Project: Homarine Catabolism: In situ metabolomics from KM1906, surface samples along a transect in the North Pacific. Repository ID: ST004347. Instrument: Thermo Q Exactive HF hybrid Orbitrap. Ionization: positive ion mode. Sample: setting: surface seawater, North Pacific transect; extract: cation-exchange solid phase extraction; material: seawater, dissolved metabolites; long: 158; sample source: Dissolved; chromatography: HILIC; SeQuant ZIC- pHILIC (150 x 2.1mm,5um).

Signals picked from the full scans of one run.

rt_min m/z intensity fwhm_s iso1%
12.25 358.201 1.8e4 52 -
12.25 340.349 1.7e4 27 -
12.25 120.973 1.6e4 33 -
12.25 298.909 1.5e4 7 -
12.28 77.039 3.0e4 10 -
12.29 422.870 2.5e4 32 -
12.29 304.900 2.3e4 53 -
12.29 274.910 1.8e4 31 -
12.29 470.938 1.7e4 10 -
12.29 204.931 1.7e4 19 -
12.29 313.984 1.6e4 15 -
12.31 184.024 2.3e4 23 -
12.31 206.102 2.2e4 19 -
12.31 547.916 1.8e4 12 -
12.33 77.039 3.4e4 62 -
12.33 112.095 1.7e4 30 -
12.33 198.040 1.6e4 18 -
12.34 238.108 3.0e4 13 -
12.34 267.960 2.8e4 16 -
12.36 73.065 1.6e4 21 -
12.36 176.139 1.6e4 9 -
12.37 268.250 3.5e4 82 -
12.37 417.126 1.7e4 14 -
12.39 483.110 7.5e4 20 -
12.39 233.056 3.9e4 58 -
12.39 161.129 2.5e4 35 -
12.39 211.042 2.5e4 14 -
12.39 460.125 2.3e4 20 -
12.40 433.104 3.9e4 20 -
12.40 269.958 3.0e4 12 -
12.42 434.137 7.3e4 15 -
12.42 105.074 6.2e4 66 -
12.42 418.160 1.8e4 20 -
12.42 152.128 1.7e4 39 -
12.43 649.108 3.8e4 15 -
12.43 398.124 3.4e4 21 -
12.43 520.176 2.8e4 10 -
12.43 537.145 2.7e4 11 -
12.43 545.111 2.7e4 21 -
12.43 477.104 2.5e4 19 -
12.43 495.116 2.4e4 14 -
12.43 258.040 2.1e4 12 -
12.43 117.103 2.1e4 23 -
12.43 212.165 2.1e4 8 -
12.43 629.093 2.0e4 8 -
12.43 314.147 1.7e4 68 -
12.43 208.049 1.7e4 15 -
12.43 202.180 1.6e4 44 -
12.43 476.165 1.5e4 11 -
12.43 230.175 1.5e4 54 -
12.45 337.153 4.3e4 13 -
12.45 226.047 1.8e4 18 -
12.45 151.112 1.8e4 63 -
12.45 168.026 1.8e4 6 -
12.47 375.139 5.3e4 16 -
12.47 726.347 5.1e4 12 -
12.47 515.163 4.7e4 11 -
12.47 89.042 3.2e4 13 -
12.47 462.124 2.7e4 16 -
12.47 481.120 2.2e4 15 -
12.47 73.040 2.0e4 34 -
12.47 140.037 2.0e4 93 -
12.47 369.135 1.8e4 115 -
12.47 249.185 1.8e4 240 -
12.47 329.280 1.7e4 54 -
12.47 370.184 1.7e4 15 -
12.47 228.105 1.7e4 10 -
12.47 89.060 1.6e4 35 -
12.48 400.222 5.1e4 14 -
12.48 730.299 4.6e4 13 -
12.48 265.041 3.8e4 15 -
12.48 455.123 2.5e4 18 -
12.48 92.071 2.4e4 37 -
12.48 815.284 1.9e4 12 -
12.48 751.073 1.7e4 13 -
12.48 102.046 1.7e4 9 -
12.48 106.053 1.6e4 16 -
12.50 588.234 6.8e4 14 -
12.50 374.195 4.9e4 13 -
12.50 755.044 1.8e4 17 -
12.50 374.137 1.7e4 10 -
12.50 98.061 1.7e4 38 -
12.50 159.065 1.6e4 59 -
12.50 140.107 1.6e4 32 -
12.51 243.059 5.2e4 12 -
12.51 224.014 3.5e4 18 -
12.51 261.059 2.7e4 15 -
12.51 151.097 1.9e4 26 -
12.51 227.264 1.7e4 9 -
12.51 106.066 1.6e4 13 -
12.51 241.003 1.6e4 14 -
12.53 549.170 9.8e4 10 -
12.53 571.151 9.5e4 9 -
12.53 544.214 5.8e4 10 -
12.53 543.162 5.6e4 13 -
12.53 311.057 4.8e4 11 -
12.53 333.039 2.9e4 10 -
12.53 570.147 2.6e4 11 -
12.53 176.067 2.4e4 11 -
12.53 264.007 2.3e4 17 -
